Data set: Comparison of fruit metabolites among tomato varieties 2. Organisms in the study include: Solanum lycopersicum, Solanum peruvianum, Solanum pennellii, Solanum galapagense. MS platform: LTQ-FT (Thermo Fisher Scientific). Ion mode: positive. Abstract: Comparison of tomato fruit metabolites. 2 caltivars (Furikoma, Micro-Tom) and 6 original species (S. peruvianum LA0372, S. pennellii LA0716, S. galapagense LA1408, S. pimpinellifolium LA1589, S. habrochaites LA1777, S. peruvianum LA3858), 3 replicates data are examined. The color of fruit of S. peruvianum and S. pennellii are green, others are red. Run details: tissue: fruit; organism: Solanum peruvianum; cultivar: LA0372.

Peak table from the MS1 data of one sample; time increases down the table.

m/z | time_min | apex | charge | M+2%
381.036 | 42.94 | 2.3e4 | - | -
756.557 | 42.94 | 1.4e4 | - | -
610.295 | 42.99 | 8.9e3 | - | -
143.118 | 42.99 | 6.5e3 | - | -
380.042 | 42.99 | 6.4e3 | - | -
249.206 | 43.02 | 2.6e4 | - | -
745.559 | 43.02 | 1.9e4 | - | -
496.347 | 43.02 | 1.7e4 | - | -
1123.642 | 43.02 | 1.6e4 | - | -
695.466 | 43.02 | 1.5e4 | - | -
732.546 | 43.02 | 1.2e4 | - | -
810.380 | 43.02 | 1.1e4 | - | -
235.175 | 43.02 | 7.8e3 | - | -
496.352 | 43.02 | 5.9e3 | - | -
1139.613 | 43.08 | 8.6e3 | - | -
810.936 | 43.08 | 7.6e3 | - | -
1119.693 | 43.10 | 8.3e3 | - | -
309.998 | 43.13 | 2.3e4 | - | -
382.029 | 43.16 | 1.4e4 | - | -
553.262 | 43.16 | 8.0e3 | - | -
540.604 | 43.19 | 1.8e4 | - | -
810.436 | 43.19 | 1.1e4 | - | -
609.311 | 43.19 | 7.9e3 | - | -
381.036 | 43.22 | 2.3e4 | - | -
730.524 | 43.22 | 1.5e4 | - | -
781.540 | 43.22 | 9.4e3 | - | -
308.001 | 43.25 | 2.1e4 | - | -
316.285 | 43.25 | 1.4e4 | - | -
1118.686 | 43.28 | 9.4e3 | - | -
609.240 | 43.31 | 6.3e3 | - | -
541.615 | 43.33 | 9.2e3 | - | -
236.178 | 43.33 | 7.1e3 | - | -
1120.731 | 43.36 | 1.2e4 | - | -
614.475 | 43.36 | 7.8e3 | - | -
744.556 | 43.39 | 4.5e4 | - | -
937.564 | 43.39 | 1.1e4 | - | -
959.572 | 43.42 | 1.0e4 | - | -
308.001 | 43.45 | 2.1e4 | - | -
266.233 | 43.48 | 2.5e4 | - | -
382.030 | 43.48 | 1.7e4 | - | -
